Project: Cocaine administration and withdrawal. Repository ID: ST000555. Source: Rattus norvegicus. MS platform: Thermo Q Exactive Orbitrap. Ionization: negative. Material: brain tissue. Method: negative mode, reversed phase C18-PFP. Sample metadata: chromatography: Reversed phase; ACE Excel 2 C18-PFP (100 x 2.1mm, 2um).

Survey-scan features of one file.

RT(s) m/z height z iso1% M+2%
365 949.4 6.1e3 - - -
365 679.6 5.8e3 - - -
365 914.9 3.2e4 - - -
365 799.7 2.6e4 - - -
365 928.1 1.6e4 - - -
365 850.9 1.6e4 - - -
365 898.4 1.4e4 - - -
365 924.1 1.3e4 - - -
365 940.1 1.2e4 - - -
365 404.4 1.2e4 - - -
365 909.0 1.0e4 - - -
365 651.6 8.7e3 - - -
365 826.0 8.6e3 - - -
365 691.8 7.4e3 - - -
365 816.9 7.4e3 - - -
365 840.8 6.9e3 - - -
365 302.3 6.9e3 - - -
365 652.5 6.8e3 - - -
365 739.8 6.3e3 - - -
366 714.6 1.8e4 - - -
366 969.1 1.4e4 - - -
366 972.3 1.4e4 - - -
366 879.5 1.3e4 - - -
366 847.1 1.2e4 - - -
366 362.4 9.4e3 - - -
366 950.8 8.7e3 - - -
366 565.5 7.6e3 - - -
366 686.1 7.0e3 - - -
366 620.1 6.2e3 - - -
366 978.4 1.9e4 - - -
366 834.4 1.6e4 - - -
366 967.7 1.6e4 - - -
366 936.5 1.6e4 - - -
366 835.6 1.4e4 - - -
366 965.6 1.2e4 - - -
366 907.4 1.1e4 - - -
366 229.1 9.0e3 - - -
366 527.5 9.0e3 - - -
366 783.7 8.3e3 - - -
366 693.7 8.1e3 - - -
366 406.6 8.0e3 - - -
366 975.7 6.7e3 - - -
367 915.3 3.0e4 1 75 -
367 533.5 2.0e4 - - -
367 885.6 1.8e4 - - -
367 952.2 1.8e4 1 89 -
367 986.5 1.5e4 - - -
367 710.5 1.3e4 - - -
367 971.3 1.2e4 - - -
367 920.9 1.1e4 - - -
367 636.6 1.0e4 - - -
367 745.6 9.7e3 - - -
367 807.6 9.0e3 - - -
367 804.5 8.3e3 - - -
367 895.6 8.1e3 - - -
367 529.4 7.9e3 - - -
367 158.2 6.6e3 - - -
367 883.4 2.6e4 1 53 -
367 793.4 2.4e4 - - -
367 929.6 1.6e4 - - -
367 774.6 1.5e4 1 60 -
367 773.3 1.3e4 - - -
367 986.0 1.2e4 - - -
367 563.5 1.2e4 - - -
367 692.8 1.0e4 - - -
367 881.0 8.2e3 - - -
367 308.4 8.1e3 - - -
367 997.7 7.9e3 - - -
367 867.3 7.8e3 - - -
367 653.5 7.8e3 - - -
367 766.7 7.3e3 - - -
367 583.6 5.8e3 - - -
367 715.7 2.2e4 - - -
367 882.2 1.5e4 - - -
367 838.7 1.1e4 - - -
367 95.0 9.5e3 - - -
367 819.5 9.5e3 - - -
367 868.4 9.2e3 - - -
367 474.6 8.9e3 - - -
367 724.4 6.7e3 - - -
368 800.2 2.7e4 1 60 -
368 946.1 2.6e4 1 87 -
368 989.6 1.4e4 - - -
368 953.1 1.1e4 - - -
368 976.7 9.6e3 - - -
368 909.5 9.5e3 - - -
368 754.6 9.0e3 - - -
368 326.4 6.7e3 - - -
368 757.6 6.4e3 - - -
368 937.9 3.5e4 - - -
368 911.7 2.2e4 - - -
368 802.3 1.6e4 - - -
368 709.5 1.4e4 - - -
368 958.2 1.4e4 - - -
368 699.6 1.3e4 - - -
368 967.2 1.2e4 - - -
368 993.7 1.1e4 1 72 -
368 865.4 1.1e4 - - -
368 172.4 7.8e3 - - -
368 249.1 7.6e3 - - -
368 826.9 7.4e3 - - -
368 701.5 6.9e3 - - -
369 537.6 3.5e4 - - -
369 770.5 2.5e4 - - -
369 792.5 2.1e4 - - -
369 658.9 1.5e4 - - -
369 650.8 1.3e4 - - -
369 906.4 1.3e4 - - -
369 393.3 1.2e4 - - -
369 656.8 1.1e4 - - -
369 676.5 1.0e4 1 69 -
369 892.5 9.6e3 - - -
369 964.7 9.5e3 - - -
369 685.2 9.2e3 - - -
369 880.3 8.4e3 - - -
369 305.3 3.2e4 1 24 -
369 886.6 1.9e4 - - -
369 988.6 1.7e4 - - -
369 970.2 1.5e4 - - -
369 690.7 1.3e4 - - -
369 942.8 1.3e4 - - -
369 806.6 1.2e4 - - -
369 422.6 9.3e3 - - -
369 973.5 9.3e3 - - -
369 465.4 8.7e3 - - -
369 762.7 8.6e3 1 58 -
369 784.6 8.5e3 - - -
369 908.4 8.0e3 - - -
369 713.6 8.0e3 - - -
369 615.6 6.8e3 - - -
369 523.5 6.8e3 - - -
369 406.3 6.0e3 - - -
370 836.0 2.3e4 - - -
370 948.3 1.9e4 1 45 -
370 928.5 1.8e4 - - -
370 912.7 1.7e4 - - -
370 654.6 1.3e4 - - -
370 798.1 1.2e4 - - -
370 583.4 1.2e4 - - -
370 872.6 1.0e4 - - -
370 684.0 9.5e3 - - -
370 711.5 7.4e3 - - -
370 563.7 7.3e3 - - -
370 989.0 2.2e4 1 49 -
370 918.0 2.0e4 1 47 -
370 752.8 1.9e4 - - -
370 698.5 1.6e4 - - -
370 773.6 1.5e4 - - -
370 791.7 1.4e4 - - -
370 963.3 1.1e4 - - -
370 957.5 1.1e4 - - -
370 758.6 1.1e4 - - -
370 821.8 1.0e4 - - -
370 785.2 8.8e3 - - -
370 493.5 7.4e3 - - -
370 607.0 7.4e3 - - -
370 818.4 6.7e3 - - -
370 322.4 6.7e3 - - -
370 808.7 6.6e3 - - -
370 652.6 6.3e3 - - -
371 771.0 2.4e4 1 44 -
371 938.3 2.3e4 - - -
371 937.3 1.6e4 - - -
371 855.5 1.0e4 - - -
371 974.2 9.1e3 - - -
371 893.5 7.4e3 - - -
371 593.2 6.8e3 - - -
371 678.5 6.5e3 - - -
371 817.4 6.3e3 - - -
371 769.7 5.9e3 - - -
371 643.3 5.6e3 - - -
371 958.6 2.0e4 - - -
371 441.3 1.7e4 1 43 -
371 898.4 1.5e4 - - -
371 883.0 1.4e4 - - -
371 657.7 9.2e3 - - -
371 789.0 8.5e3 - - -
371 700.6 8.4e3 - - -
371 854.5 6.5e3 - - -
371 751.8 5.8e3 - - -
372 810.0 2.4e4 - - -
372 481.4 1.9e4 - - -
372 886.2 1.7e4 - - -
372 842.0 1.6e4 1 65 -
372 425.3 1.5e4 1 41 -
372 982.5 1.2e4 1 68 -
372 949.9 1.0e4 - - -
372 956.5 1.0e4 - - -
372 880.7 9.6e3 1 78 -
372 844.3 8.9e3 - - -
372 998.5 8.6e3 - - -
372 685.6 8.1e3 - - -
372 895.1 7.5e3 - - -
372 562.6 7.3e3 - - -
372 914.6 3.5e4 1 86 -
372 928.0 2.6e4 - - -
372 811.7 2.5e4 1 39 -
372 689.7 2.1e4 - - -
372 913.4 1.7e4 - - -
372 908.6 1.5e4 - - -
372 999.6 1.3e4 - - -
372 952.4 1.2e4 - - -
372 794.0 1.2e4 - - -
372 942.1 1.1e4 - - -
372 538.6 1.0e4 - - -
372 997.0 9.7e3 - - -
372 804.0 8.2e3 - - -
372 381.5 7.4e3 - - -
372 785.7 5.9e3 - - -
372 718.6 2.5e4 - - -
372 834.7 1.6e4 - - -
372 912.3 1.5e4 - - -
372 883.8 1.5e4 - - -
372 805.7 1.3e4 - - -
372 816.1 1.3e4 - - -
372 842.4 1.2e4 - - -
372 940.4 1.0e4 1 44 -
372 720.6 9.4e3 - - -
372 991.0 9.2e3 1 93 -
372 858.5 8.1e3 - - -
372 626.6 6.8e3 - - -
372 796.0 6.4e3 - - -
373 821.5 2.5e4 1 59 -
373 885.2 1.6e4 - - -
373 959.8 1.5e4 1 87 -
373 824.0 1.2e4 - - -
373 944.5 1.2e4 - - -
373 373.1 1.1e4 - - -
373 932.4 1.1e4 - - -
373 712.5 1.1e4 - - -
373 691.6 8.8e3 - - -
373 721.6 7.3e3 - - -
373 398.0 6.7e3 - - -
373 777.8 6.4e3 - - -
373 733.5 5.7e3 - - -
373 398.9 3.0e4 1 26 -
373 354.9 2.2e4 1 34 -
373 937.8 1.8e4 - - -
373 946.4 1.8e4 - - -
373 951.9 1.6e4 - - -
373 967.6 1.4e4 - - -
373 886.6 1.3e4 - - -
373 922.6 1.3e4 - - -
373 900.0 1.3e4 - - -
373 928.2 1.2e4 - - -
373 917.9 1.2e4 - - -
373 846.5 1.2e4 - - -
373 658.4 1.1e4 - - -
373 988.4 1.1e4 1 69 -
373 372.7 1.1e4 - - -
373 998.0 1.0e4 - - -
373 814.9 9.9e3 - - -
373 950.8 9.7e3 - - -
373 995.2 9.5e3 - - -
373 983.9 9.4e3 - - -
373 482.3 8.4e3 - - -
373 820.2 7.8e3 - - -
373 869.4 7.6e3 - - -
373 986.0 7.4e3 1 95 -
373 498.7 6.6e3 - - -
373 394.1 5.6e3 - - -
374 982.0 1.6e4 1 54 -
374 972.0 1.4e4 1 81 -
374 966.7 1.3e4 - - -
374 970.9 1.3e4 - - -
374 919.4 8.8e3 - - -
374 857.6 8.7e3 - - -
374 669.0 6.3e3 - - -
374 669.9 6.3e3 - - -
374 827.6 6.1e3 - - -
374 882.4 1.2e4 - - -
374 936.4 7.8e3 - - -
374 828.5 7.6e3 - - -
374 870.4 7.0e3 - - -
374 868.6 6.2e3 - - -
374 848.9 6.0e3 - - -
374 370.3 5.9e3 - - -
374 803.4 5.7e3 - - -
375 968.5 1.7e4 - - -
375 654.5 6.6e3 - - -
375 671.5 6.2e3 - - -
375 295.0 5.7e3 - - -
375 220.9 5.6e3 - - -
375 272.8 2.3e4 - - -
375 370.8 1.6e4 - - -
375 454.4 8.7e3 - - -
375 842.9 7.6e3 - - -
375 439.8 6.8e3 - - -
375 807.6 6.3e3 - - -
375 979.6 6.3e3 - - -
375 839.2 5.9e3 - - -
376 356.6 3.4e4 - - -
376 484.6 2.9e4 1 11 -
376 440.6 2.8e4 - - -
376 334.7 2.7e4 1 6 16
376 824.7 1.9e4 - - -
376 185.0 1.8e4 - - -
376 506.8 1.8e4 - - -
376 167.0 1.2e4 - - -
376 590.6 1.1e4 1 16 -
376 264.7 1.0e4 - - -
376 189.0 1.0e4 - - -
376 286.9 1.0e4 - - -
376 389.8 8.3e3 - - -
376 418.9 6.7e3 - - -
376 348.9 6.7e3 - - -
376 250.7 2.1e4 - - -
376 144.9 1.8e4 - - -
376 612.9 1.6e4 - - -
376 101.0 1.5e4 - - -
376 378.7 1.4e4 - - -
376 431.7 8.0e3 1 42 -
376 367.8 7.3e3 - - -
376 206.8 7.3e3 - - -
376 436.9 6.1e3 - - -
377 228.9 1.5e4 - - -
380 350.8 6.3e3 - - -
380 266.9 6.6e3 - - -
381 244.9 6.0e3 - - -
384 95.0 1.2e4 - - -
